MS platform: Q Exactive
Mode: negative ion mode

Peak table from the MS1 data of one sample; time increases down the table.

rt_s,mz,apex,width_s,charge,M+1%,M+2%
437,304.068,3.2e5,11,-,-,-
437,394.069,2.8e5,27,-,-,-
437,441.070,2.7e5,51,1,21,-
437,367.053,2.5e5,6,-,-,-
437,259.046,2.3e5,13,-,-,-
437,288.976,2.3e5,11,-,-,-
437,221.067,2.0e5,19,-,-,-
437,375.039,2.0e5,3,-,-,-
437,333.028,2.0e5,14,1,15,-
437,275.022,1.8e5,9,-,-,-
437,393.049,1.6e5,24,-,-,-
437,151.062,1.6e5,16,-,-,-
437,245.031,1.5e5,14,-,-,-
437,176.021,1.4e5,45,-,-,-
437,367.070,1.0e5,10,-,-,-
437,259.130,1.0e5,13,-,-,-
437,332.063,9.4e4,3,-,-,-
437,258.062,8.6e4,12,-,-,-
437,132.030,8.4e4,15,-,-,-
437,376.034,8.2e4,15,-,-,-
437,347.043,8.1e4,6,-,-,-
437,335.063,7.2e4,15,-,-,-
437,321.028,6.6e4,10,-,-,-
437,389.018,6.0e4,15,-,-,-
437,244.047,5.3e4,42,-,-,-
437,337.059,5.0e4,10,-,-,-
437,215.057,4.9e4,6,-,-,-
437,245.078,4.9e4,9,-,-,-
437,324.066,4.8e4,18,-,-,-
437,124.004,4.6e4,6,-,-,-
437,900.143,4.4e4,10,-,-,-
437,330.065,4.4e4,13,-,-,-
437,229.036,4.3e4,10,-,-,-
438,321.065,1.1e5,22,-,-,-
438,537.074,1.3e5,12,1,22,-
438,361.023,1.1e5,11,-,-,-
438,823.107,1.0e5,22,-,-,-
438,345.047,9.7e4,12,-,-,-
438,901.140,7.8e4,15,-,-,-
438,130.931,6.1e4,10,-,-,-
438,403.071,5.5e4,10,-,-,-
438,859.180,5.2e4,9,-,-,-
438,396.086,4.3e4,16,-,-,-
438,655.104,4.2e4,22,-,-,-
440,351.075,1.5e5,22,-,-,-
440,353.037,1.5e5,18,1,25,-
440,349.023,1.4e5,12,-,-,-
440,191.010,1.4e5,16,-,-,-
440,392.064,1.1e5,13,-,-,-
440,307.031,7.9e4,12,-,-,-
440,332.032,6.1e4,13,-,-,-
440,344.063,5.9e4,13,-,-,-
440,368.048,5.8e4,20,-,-,-
440,352.057,4.4e4,4,-,-,-
441,114.020,3.0e5,34,-,-,-
441,374.055,1.7e5,10,-,-,-
441,289.021,1.3e5,16,-,-,-
441,182.994,5.6e4,16,-,-,-
443,410.047,3.0e5,45,-,-,-
443,152.996,6.0e5,15,-,-,-
443,407.029,1.5e5,42,-,-,-
443,191.029,1.3e5,9,-,-,-
443,191.089,9.5e4,16,-,-,-
443,372.972,9.2e4,18,-,-,-
443,113.996,9.1e4,12,-,-,-
443,272.041,8.9e4,21,-,-,-
443,346.032,6.9e4,14,-,-,-
443,423.084,5.7e4,15,-,-,-
443,268.058,4.1e4,4,-,-,-
444,408.048,5.6e5,51,-,-,-
444,193.024,3.6e5,55,-,-,-
444,191.011,2.0e5,16,-,-,-
444,191.013,1.7e5,9,-,-,-
444,129.015,1.4e5,9,-,-,-
444,905.186,1.2e5,24,-,-,-
444,411.049,9.0e4,21,-,-,-
444,118.999,7.0e4,12,-,-,-
444,870.118,6.9e4,16,-,-,-
444,126.905,6.9e4,9,-,-,-
444,293.998,6.3e4,11,-,-,-
444,142.051,6.1e4,46,-,-,-
444,406.994,5.5e4,10,-,-,-
444,156.031,5.2e4,13,-,-,-
444,261.006,4.6e4,7,-,-,-
444,250.057,4.3e4,6,-,-,-
446,410.060,6.4e4,49,-,-,-
446,423.030,5.4e4,18,-,-,-
446,105.019,4.6e5,6,-,-,-
446,189.091,1.4e5,15,-,-,-
446,190.951,1.2e5,22,-,-,-
446,129.025,1.2e5,19,-,-,-
446,128.981,8.7e4,21,-,-,-
446,104.036,8.6e4,21,-,-,-
446,191.032,8.1e4,7,-,-,-
446,186.087,7.4e4,10,-,-,-
446,423.090,7.2e4,21,-,-,-
446,418.045,6.1e4,13,-,-,-
446,146.025,5.2e4,6,-,-,-
446,137.025,4.2e4,10,-,-,-
447,404.054,2.6e5,39,-,-,-
